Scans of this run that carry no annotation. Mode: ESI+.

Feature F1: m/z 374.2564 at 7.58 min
(81.0701 5);(95.0851 7);(131.0009 31);(149.0115 34);(167.0215 15);(197.1189 8);(206.1237 7);(223.0474 4);(263.2361 5);(319.1933 22);(320.1960 4);(337.2037 100);(338.2070 18);(355.2150 11)

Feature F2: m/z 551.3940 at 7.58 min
(131.0008 17);(149.0115 21);(167.0223 11);(197.1188 32);(206.1236 26);(243.1421 15);(263.2353 11);(319.1932 16);(337.2036 71);(338.2059 15);(355.2131 9);(374.2567 100);(374.7590 56);(375.2599 14)

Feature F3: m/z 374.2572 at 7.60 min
(81.0697 5);(95.0850 8);(109.0998 4);(131.0007 28);(149.0113 29);(167.0224 15);(197.1195 10);(206.1247 6);(263.2366 4);(319.1942 25);(320.1979 4);(337.2047 100);(338.2085 21);(355.2156 13)

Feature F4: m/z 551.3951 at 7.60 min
(131.0011 14);(149.0115 19);(167.0225 11);(197.1196 31);(206.1247 26);(243.1423 14);(263.2362 9);(319.1943 15);(337.2038 66);(338.2075 14);(355.2158 9);(374.2579 100);(374.7592 52);(375.2607 15)

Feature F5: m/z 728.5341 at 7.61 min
(133.0853 4);(177.1117 3);(197.1191 6);(206.1244 7);(243.1423 6);(309.2790 11);(337.2045 10);(374.2579 100);(374.7593 51);(375.2602 15);(375.7612 3);(377.2655 35);(378.2686 5);(393.2287 3)

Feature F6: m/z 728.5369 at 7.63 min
(133.0858 4);(197.1201 7);(206.1252 6);(243.1438 6);(309.2801 13);(310.2838 3);(337.2060 11);(374.2595 100);(374.7613 50);(375.2622 15);(375.7637 3);(377.2675 37);(378.2701 6);(393.2306 3)

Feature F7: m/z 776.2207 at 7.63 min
(89.0599 8);(133.0862 16);(144.0773 8);(166.0911 10);(177.1125 11);(188.1036 5);(210.1162 4);(221.1385 3);(309.2797 55);(310.2823 13);(393.2104 4);(774.4622 5);(774.7124 8);(776.2172 100)

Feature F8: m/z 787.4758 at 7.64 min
(89.0599 10);(133.0859 18);(144.0774 12);(166.0906 9);(177.1127 11);(188.1041 8);(309.2796 58);(310.2834 13);(337.2048 7);(393.2161 5);(785.4688 5);(785.7198 8);(785.9686 8);(787.4748 100)

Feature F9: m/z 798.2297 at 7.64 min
(89.0599 10);(133.0861 19);(144.0775 10);(166.0908 11);(177.1124 12);(188.1040 7);(309.2799 50);(310.2824 12);(337.2057 19);(338.2083 16);(377.2671 10);(393.2314 12);(394.2349 11);(798.2298 100)

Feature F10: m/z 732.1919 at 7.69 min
(89.0599 6);(133.0861 10);(144.0779 8);(166.0908 7);(177.1122 7);(188.1040 5);(210.1159 4);(309.2798 35);(310.2835 8);(349.1823 3);(393.2094 3);(730.4335 5);(730.6818 8);(732.1906 100)

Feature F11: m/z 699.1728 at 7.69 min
(89.0596 6);(133.0861 10);(144.0777 8);(166.0907 7);(177.1134 9);(309.2794 37);(310.2841 8);(695.7975 5);(695.9998 10);(696.2012 12);(696.4031 9);(697.4157 7);(697.6674 8);(699.1714 100)

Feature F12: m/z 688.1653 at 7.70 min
(89.0595 7);(133.0866 12);(144.0770 11);(166.0909 9);(177.1125 8);(188.1041 6);(210.1171 4);(309.2800 35);(310.2823 8);(393.2104 4);(437.2375 3);(686.4033 8);(686.6588 8);(688.1641 100)

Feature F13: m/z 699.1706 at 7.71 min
(89.0594 7);(133.0861 11);(144.0768 7);(166.0901 8);(177.1121 8);(309.2801 31);(310.2840 6);(695.7986 7);(695.9999 15);(696.2019 16);(696.4027 12);(697.4160 8);(697.6632 8);(699.1699 100)

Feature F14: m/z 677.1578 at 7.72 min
(89.0596 7);(133.0855 12);(144.0769 9);(166.0906 9);(177.1130 10);(188.1039 6);(210.1168 4);(251.0798 3);(309.2795 32);(310.2827 6);(393.2106 4);(675.4044 7);(675.6550 9);(677.1558 100)

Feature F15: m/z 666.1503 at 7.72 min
(89.0594 10);(133.0863 15);(144.0773 14);(166.0903 9);(177.1120 12);(188.1033 7);(232.1311 5);(309.2801 35);(310.2833 6);(393.2092 5);(664.3917 9);(664.5457 6);(664.6454 9);(666.1493 100)

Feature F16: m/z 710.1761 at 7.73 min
(89.0595 17);(133.0862 33);(144.0764 19);(166.0908 16);(177.1135 23);(188.1039 12);(210.1165 14);(283.2641 12);(309.2790 40);(310.2840 10);(311.2928 16);(677.1593 12);(708.4207 11);(710.1749 100)

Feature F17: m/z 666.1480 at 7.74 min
(89.0593 9);(133.0849 13);(144.0767 11);(166.0900 9);(177.1120 12);(188.1034 5);(210.1161 4);(277.0955 4);(309.2789 31);(310.2832 9);(664.3904 8);(664.5458 5);(664.6429 9);(666.1479 100)

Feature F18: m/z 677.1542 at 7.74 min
(89.0595 8);(133.0860 16);(144.0762 11);(166.0901 11);(177.1122 8);(188.1028 6);(210.1155 5);(251.0789 4);(309.2792 27);(310.2823 7);(660.7758 5);(675.4024 7);(675.6498 6);(677.1552 100)

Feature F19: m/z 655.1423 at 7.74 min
(89.0595 8);(133.0854 14);(144.0772 8);(166.0906 8);(177.1122 9);(309.2788 27);(651.7691 10);(651.9676 17);(652.1719 18);(652.3714 11);(652.5739 5);(653.3840 7);(653.6368 10);(655.1417 100)

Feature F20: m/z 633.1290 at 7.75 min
(89.0593 14);(133.0856 19);(144.0763 11);(166.0900 11);(177.1126 15);(188.1034 9);(221.1371 6);(251.0804 5);(309.2783 36);(310.2816 8);(311.2946 6);(631.3724 10);(631.6230 13);(633.1281 100)

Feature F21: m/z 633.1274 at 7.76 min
(89.0595 13);(133.0854 21);(144.0765 13);(166.0892 12);(177.1120 10);(188.1020 11);(251.0788 7);(277.0946 6);(309.2773 29);(310.2822 7);(311.2906 6);(631.3708 8);(631.6230 9);(633.1268 100)

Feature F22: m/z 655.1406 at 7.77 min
(89.0594 13);(133.0851 21);(144.0764 19);(166.0905 16);(177.1110 18);(188.1023 12);(309.2776 24);(651.7680 25);(651.9685 45);(652.0644 17);(652.1683 45);(652.3698 32);(652.5696 17);(655.1395 100)

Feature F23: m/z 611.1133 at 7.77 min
(89.0590 16);(133.0853 37);(144.0769 22);(166.0896 15);(177.1119 29);(251.0779 12);(309.2783 39);(607.7386 13);(607.9412 21);(608.1431 21);(608.3464 14);(609.3624 15);(609.6086 12);(611.1135 100)

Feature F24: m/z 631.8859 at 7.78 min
(89.0595 59);(133.0858 97);(144.0766 75);(166.0905 60);(177.1121 69);(188.1023 50);(210.1162 23);(232.1282 26);(251.0768 27);(309.2769 100);(611.3641 22);(620.5200 34);(620.6822 22);(628.3583 24)

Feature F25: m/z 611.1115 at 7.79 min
(89.0587 17);(133.0847 29);(144.0767 22);(166.0891 15);(177.1104 17);(188.1032 14);(309.2772 32);(607.7393 11);(607.9385 19);(608.1395 16);(608.3403 12);(609.3549 12);(609.6058 18);(611.1121 100)

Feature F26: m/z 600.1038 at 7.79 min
(89.0594 20);(133.0848 37);(144.0760 33);(166.0894 34);(177.1111 30);(188.1038 14);(207.0529 10);(232.1277 10);(277.0944 12);(309.2769 36);(311.2924 10);(598.3396 25);(598.4984 19);(600.1039 100)

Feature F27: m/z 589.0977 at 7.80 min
(89.0587 40);(124.0798 11);(133.0847 56);(144.0758 46);(166.0884 31);(177.1122 30);(188.1024 22);(210.1163 13);(221.1369 12);(251.0784 21);(309.2779 52);(587.3439 24);(587.5952 20);(589.0974 100)

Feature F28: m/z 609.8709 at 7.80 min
(89.0590 43);(133.0851 66);(144.0768 78);(166.0898 50);(177.1102 69);(188.1026 32);(210.1146 32);(309.2756 54);(607.3677 63);(607.7089 61);(607.9376 100);(608.0341 32);(608.1404 66);(608.3465 53)

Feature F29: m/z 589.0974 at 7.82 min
(89.0584 32);(133.0844 56);(144.0768 41);(166.0891 32);(177.1107 37);(188.1029 25);(207.0526 16);(210.1160 17);(251.0791 18);(277.0949 19);(309.2749 35);(587.3427 24);(587.5913 22);(589.0978 100)

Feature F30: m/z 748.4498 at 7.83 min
(89.0590 7);(133.0848 13);(144.0769 6);(166.0888 8);(177.1113 7);(188.1028 4);(210.1149 3);(309.2766 21);(310.2806 4);(311.2923 20);(312.2952 4);(745.4229 3);(746.4403 6);(748.4500 100)

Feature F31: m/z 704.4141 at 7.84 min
(89.0578 8);(133.0825 13);(144.0737 7);(166.0866 8);(177.1076 10);(188.0989 5);(309.2711 20);(310.2768 5);(337.3035 9);(701.3868 7);(701.7259 4);(702.0671 6);(702.4036 7);(704.4134 100)

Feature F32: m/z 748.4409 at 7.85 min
(89.0578 10);(133.0822 14);(144.0734 10);(166.0869 9);(177.1076 12);(188.0998 7);(210.1118 5);(309.2723 18);(310.2765 5);(311.2879 36);(312.2928 8);(731.6191 4);(746.4341 6);(748.4389 100)

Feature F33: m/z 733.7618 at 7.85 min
(133.0835 14);(166.0868 8);(177.1085 11);(309.2717 16);(311.2879 30);(731.2048 13);(731.4133 30);(731.6174 36);(731.8210 38);(731.9044 9);(732.0233 27);(732.1563 8);(732.2216 14);(733.7637 100)

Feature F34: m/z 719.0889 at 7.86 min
(89.0579 7);(133.0829 15);(144.0735 7);(166.0869 9);(177.1078 8);(188.0988 6);(210.1129 4);(309.2722 20);(310.2751 5);(311.2874 21);(312.2907 5);(337.0973 5);(337.3061 4);(719.0899 100)

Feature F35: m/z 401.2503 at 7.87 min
(113.0555 7);(125.0150 6);(135.0742 7);(311.2836 41);(312.2843 10);(399.2930 74);(401.2515 100)

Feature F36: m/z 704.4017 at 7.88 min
(89.0554 8);(133.0801 14);(144.0717 11);(166.0832 12);(177.1056 8);(188.0964 7);(210.1087 5);(309.2682 16);(311.2818 20);(312.2856 5);(701.3763 6);(701.7144 5);(702.3863 6);(704.4016 100)

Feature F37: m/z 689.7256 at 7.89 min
(133.0809 14);(144.0711 11);(166.0837 12);(177.1048 8);(309.2673 16);(311.2825 13);(686.8665 8);(686.9622 13);(687.1633 29);(687.3696 33);(687.5675 20);(687.7699 12);(688.1163 8);(689.7254 100)

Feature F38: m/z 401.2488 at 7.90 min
(113.0580 6);(125.0173 8);(149.1285 4);(311.2802 41);(312.2855 12);(331.1965 5);(399.2880 41);(401.2491 100)

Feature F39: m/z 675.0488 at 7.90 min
(89.0558 9);(133.0798 16);(144.0700 12);(166.0826 11);(177.1049 11);(309.2659 15);(311.2811 8);(337.2947 8);(671.8564 10);(672.0228 7);(672.1880 8);(672.3570 7);(672.7114 7);(675.0481 100)

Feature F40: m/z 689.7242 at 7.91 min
(133.0801 23);(144.0701 16);(166.0828 15);(177.1044 16);(309.2667 18);(311.2814 43);(686.9583 25);(687.1600 43);(687.3704 65);(687.5746 72);(687.7794 70);(687.9815 46);(688.1834 23);(689.7234 100)

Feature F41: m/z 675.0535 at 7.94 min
(89.0564 37);(133.0796 57);(144.0715 52);(166.0837 35);(177.1049 37);(188.0964 33);(210.1089 23);(309.2672 23);(311.2834 100);(660.5504 23);(671.8594 39);(672.0225 42);(672.1922 29);(675.0530 99)

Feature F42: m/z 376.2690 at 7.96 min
(93.0197 8);(112.0261 56);(121.0307 8);(121.0985 7);(131.0006 26);(149.0103 40);(167.0201 15);(223.0461 42);(244.1490 9);(321.2077 11);(339.2162 100);(340.2231 20);(357.2265 35);(358.2296 7)

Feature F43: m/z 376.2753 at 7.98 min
(93.0209 6);(98.9752 6);(112.0290 49);(121.0320 10);(131.0026 27);(149.0121 39);(167.0237 13);(223.0492 43);(244.1527 15);(321.2117 15);(339.2218 100);(340.2256 20);(357.2342 30);(358.2347 6)

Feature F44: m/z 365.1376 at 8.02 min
(319.1971 24);(320.1984 3);(337.2069 100);(338.2095 17);(339.2173 3);(355.2173 11);(356.2234 3);(365.1376 19)

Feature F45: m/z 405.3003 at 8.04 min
(129.0198 3);(155.0103 4);(319.1952 23);(320.2014 3);(337.2074 100);(338.2126 15);(339.2153 4);(355.2200 10);(403.2852 20);(405.3016 59)

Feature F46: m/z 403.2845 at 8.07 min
(129.0189 5);(155.0135 2);(311.2937 3);(319.1986 9);(337.1469 2);(337.2076 47);(338.2099 6);(343.2612 2);(355.2186 7);(401.2667 3);(403.2850 100)

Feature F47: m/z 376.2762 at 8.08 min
(83.0861 4);(112.0298 10);(131.0024 22);(135.1167 4);(149.0126 24);(167.0238 13);(223.0514 11);(244.1517 7);(321.2115 16);(339.2231 100);(339.2925 5);(340.2270 15);(357.2342 32);(358.2390 6)

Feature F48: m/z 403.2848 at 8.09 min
(129.0192 1);(185.0820 1);(311.2974 2);(319.1987 7);(320.1993 2);(337.2072 36);(338.2115 3);(355.2141 2);(400.3098 2);(403.2852 100)

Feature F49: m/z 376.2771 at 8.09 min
(112.0288 8);(121.1019 5);(131.0024 19);(149.0134 21);(167.0243 11);(207.1348 5);(223.0500 10);(244.1533 7);(321.2126 15);(339.2232 100);(339.2912 4);(340.2271 17);(357.2341 34);(358.2344 6)

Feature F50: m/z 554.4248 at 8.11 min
(112.0286 9);(149.0133 8);(207.1344 13);(223.0503 9);(244.1531 40);(321.2125 8);(339.2231 49);(339.2916 8);(340.2262 9);(357.2339 16);(376.2769 100);(376.7782 52);(377.2787 13);(395.2496 7)

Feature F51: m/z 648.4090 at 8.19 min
(89.0606 20);(133.0863 23);(144.0776 28);(166.0922 28);(177.1140 21);(188.1058 20);(210.1170 17);(634.1649 16);(634.3615 25);(634.5659 20);(635.1946 22);(635.3645 18);(645.3674 17);(648.4122 100)

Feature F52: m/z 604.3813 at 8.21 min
(89.0593 13);(133.0866 21);(144.0783 12);(166.0911 19);(177.1136 13);(188.1048 14);(210.1165 10);(254.1456 9);(309.2834 8);(315.1000 16);(591.3370 10);(601.3162 37);(602.3223 14);(604.3837 100)

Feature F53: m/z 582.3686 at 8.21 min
(89.0607 15);(133.0865 26);(144.0783 22);(166.0915 33);(177.1126 20);(188.1042 22);(191.7694 7);(207.0567 8);(232.1305 11);(262.9961 13);(309.2798 9);(569.1602 7);(569.3228 9);(582.3724 100)

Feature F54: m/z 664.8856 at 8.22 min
(89.0604 43);(133.0868 46);(144.0784 77);(166.0913 57);(177.1142 47);(188.1048 43);(210.1197 43);(651.7766 59);(651.9755 100);(652.1755 75);(652.3773 55);(661.3797 87);(661.5768 42);(664.8771 78)

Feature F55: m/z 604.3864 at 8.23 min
(89.0601 29);(133.0876 34);(144.0773 25);(166.0910 30);(177.1135 26);(188.1041 21);(210.1167 14);(590.3314 15);(590.5358 13);(591.1679 15);(591.5119 15);(601.3206 43);(602.3176 16);(604.3848 100)

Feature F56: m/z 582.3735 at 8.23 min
(89.0608 10);(133.0868 19);(144.0785 20);(166.0921 19);(177.1137 13);(188.1048 13);(210.1184 8);(232.1302 6);(251.0804 6);(254.1443 8);(262.9974 9);(569.3230 10);(579.3279 6);(582.3742 100)

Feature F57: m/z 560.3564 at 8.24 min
(89.0596 11);(102.0689 7);(133.0873 15);(144.0779 10);(166.0915 12);(177.1128 10);(188.1041 7);(210.1167 6);(251.0826 5);(309.2838 10);(557.3183 7);(557.3915 6);(557.6503 12);(560.3604 100)

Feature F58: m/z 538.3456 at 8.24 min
(89.0620 6);(133.0850 19);(144.0773 5);(166.0891 7);(188.1036 8);(207.0543 4);(232.1323 5);(309.2800 8);(497.2836 8);(498.2883 4);(536.3330 9);(538.3464 100)

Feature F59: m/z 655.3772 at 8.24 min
(133.0866 28);(144.0782 22);(166.0910 17);(177.1126 25);(642.5352 24);(642.7021 24);(643.1689 27);(643.3715 28);(651.7746 47);(651.9741 100);(652.1736 98);(652.3763 92);(652.5759 39);(652.7716 16)

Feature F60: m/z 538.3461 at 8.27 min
(89.0596 7);(133.0860 11);(137.0664 4);(144.0785 5);(166.0922 6);(177.1130 6);(207.0561 5);(210.1130 5);(309.2816 8);(311.2154 5);(497.2895 16);(536.3224 5);(536.4146 6);(538.3476 100)

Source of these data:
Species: Homo sapiens
MS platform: impact
Run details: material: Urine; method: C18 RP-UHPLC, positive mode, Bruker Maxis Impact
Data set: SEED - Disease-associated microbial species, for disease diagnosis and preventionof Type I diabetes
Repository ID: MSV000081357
